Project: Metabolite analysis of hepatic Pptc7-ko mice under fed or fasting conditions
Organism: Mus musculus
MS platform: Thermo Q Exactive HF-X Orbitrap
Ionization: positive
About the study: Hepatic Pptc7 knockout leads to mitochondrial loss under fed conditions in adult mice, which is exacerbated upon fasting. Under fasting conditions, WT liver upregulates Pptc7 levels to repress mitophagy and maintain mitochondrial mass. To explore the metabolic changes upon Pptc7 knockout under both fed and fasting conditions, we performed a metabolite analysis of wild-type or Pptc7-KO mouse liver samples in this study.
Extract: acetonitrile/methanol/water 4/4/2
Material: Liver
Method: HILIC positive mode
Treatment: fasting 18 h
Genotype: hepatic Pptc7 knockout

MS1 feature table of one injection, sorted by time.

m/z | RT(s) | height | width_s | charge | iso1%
560.263 | 225 | 6.5e5 | 71 | 1 | 37
216.196 | 225 | 3.8e5 | 16 | - | -
282.279 | 225 | 2.9e5 | 23 | - | -
865.528 | 225 | 2.6e5 | 59 | - | -
880.657 | 225 | 2.4e5 | 12 | 1 | 51
480.278 | 226 | 1.8e6 | 42 | 1 | 32
538.281 | 226 | 1.4e6 | 74 | 1 | 32
345.220 | 226 | 3.6e5 | 76 | - | -
138.128 | 227 | 1.9e6 | 49 | - | -
119.060 | 227 | 5.9e5 | 6 | - | -
198.043 | 227 | 3.6e5 | 27 | - | -
216.049 | 227 | 2.6e5 | 12 | - | -
440.373 | 228 | 2.5e5 | 8 | - | -
123.941 | 230 | 1.7e6 | 9 | - | -
119.060 | 230 | 8.4e5 | 3 | - | -
242.284 | 230 | 4.8e5 | 17 | 1 | 26
194.067 | 230 | 4.5e5 | 23 | - | -
104.993 | 230 | 3.1e6 | 4 | - | -
293.074 | 230 | 3.4e5 | 13 | - | -
631.123 | 230 | 3.2e5 | 8 | - | -
271.092 | 232 | 1.0e6 | 18 | - | -
212.319 | 232 | 7.8e5 | 6 | - | -
626.322 | 232 | 5.8e5 | 13 | 1 | 36
438.358 | 232 | 5.3e5 | 10 | 1 | 38
212.875 | 232 | 2.4e5 | 15 | - | -
195.092 | 233 | 6.4e5 | 15 | 1 | 16
213.116 | 233 | 3.0e6 | 15 | - | -
119.060 | 233 | 1.0e6 | 9 | - | -
587.371 | 233 | 7.5e5 | 17 | 1 | 37
277.922 | 233 | 3.8e5 | 79 | - | -
94.066 | 234 | 5.9e5 | 17 | - | -
226.097 | 234 | 5.0e5 | 15 | - | -
118.065 | 234 | 5.4e5 | 16 | - | -
214.119 | 235 | 4.3e5 | 15 | - | -
211.110 | 235 | 3.2e5 | 14 | - | -
412.342 | 235 | 3.1e5 | 10 | - | -
77.039 | 235 | 2.4e5 | 15 | - | -
805.555 | 237 | 6.0e5 | 85 | - | -
234.152 | 237 | 2.4e5 | 13 | - | -
171.186 | 238 | 6.2e5 | 9 | - | -
446.399 | 238 | 4.3e5 | 13 | - | -
410.326 | 238 | 4.1e5 | 9 | - | -
877.574 | 238 | 3.2e5 | 17 | - | -
211.916 | 239 | 5.1e5 | 15 | - | -
232.119 | 240 | 3.1e5 | 8 | - | -
384.311 | 240 | 6.2e5 | 9 | 1 | 28
386.327 | 240 | 3.4e5 | 8 | 1 | 27
153.041 | 241 | 1.2e6 | 24 | - | -
114.092 | 241 | 6.9e5 | 88 | - | -
175.023 | 241 | 2.9e5 | 24 | - | -
382.295 | 243 | 3.7e5 | 8 | 1 | 22
126.066 | 245 | 7.4e5 | 18 | - | -
150.076 | 245 | 2.8e5 | 17 | - | -
356.279 | 247 | 3.7e5 | 11 | - | -
104.993 | 250 | 2.8e6 | 39 | 1 | 3
123.941 | 250 | 1.6e6 | 40 | - | -
79.990 | 250 | 1.6e6 | 44 | - | -
432.384 | 251 | 4.2e5 | 20 | 1 | 32
186.185 | 252 | 3.3e5 | 12 | - | -
186.222 | 253 | 5.8e5 | 15 | 1 | 18
200.201 | 255 | 3.0e5 | 10 | - | -
330.264 | 256 | 2.6e5 | 12 | - | -
226.082 | 258 | 4.4e5 | 23 | - | -
328.248 | 259 | 1.0e6 | 10 | 1 | 21
248.168 | 259 | 6.6e5 | 12 | - | -
375.169 | 259 | 6.6e5 | 59 | - | -
112.087 | 259 | 2.4e6 | 71 | - | -
118.087 | 259 | 1.2e6 | 26 | 1 | 7
210.043 | 259 | 2.9e5 | 28 | - | -
164.992 | 259 | 2.7e5 | 55 | - | -
285.199 | 260 | 4.4e5 | 51 | - | -
298.162 | 261 | 2.1e6 | 19 | 1 | 15
369.161 | 261 | 5.7e5 | 59 | - | -
276.180 | 261 | 1.5e6 | 21 | - | -
201.196 | 265 | 3.9e5 | 16 | - | -
157.170 | 266 | 6.6e5 | 12 | - | -
129.077 | 266 | 4.2e5 | 46 | - | -
217.191 | 267 | 6.8e5 | 15 | - | -
228.232 | 268 | 6.0e5 | 13 | - | -
186.039 | 268 | 2.6e5 | 24 | - | -
774.533 | 270 | 8.0e5 | 48 | - | -
516.299 | 270 | 5.8e5 | 63 | - | -
993.651 | 270 | 3.3e5 | 33 | - | -
164.057 | 270 | 8.8e5 | 25 | - | -
182.190 | 270 | 4.3e5 | 12 | - | -
228.269 | 271 | 3.3e5 | 11 | - | -
104.107 | 274 | 1.6e6 | 74 | - | -
149.019 | 274 | 6.9e5 | 60 | - | -
329.189 | 274 | 2.7e5 | 50 | - | -
506.415 | 274 | 3.1e5 | 12 | - | -
74.097 | 275 | 9.7e5 | 45 | - | -
505.411 | 276 | 9.6e5 | 13 | - | -
131.157 | 276 | 7.3e5 | 13 | 1 | 11
544.363 | 276 | 3.3e5 | 7 | 1 | 36
123.941 | 278 | 1.3e6 | 4 | - | -
74.097 | 278 | 1.1e6 | 145 | - | -
167.922 | 279 | 3.8e5 | 23 | - | -
200.237 | 280 | 1.9e6 | 11 | 1 | 15
165.924 | 280 | 3.7e5 | 20 | - | -
289.248 | 281 | 6.8e5 | 11 | 1 | 16
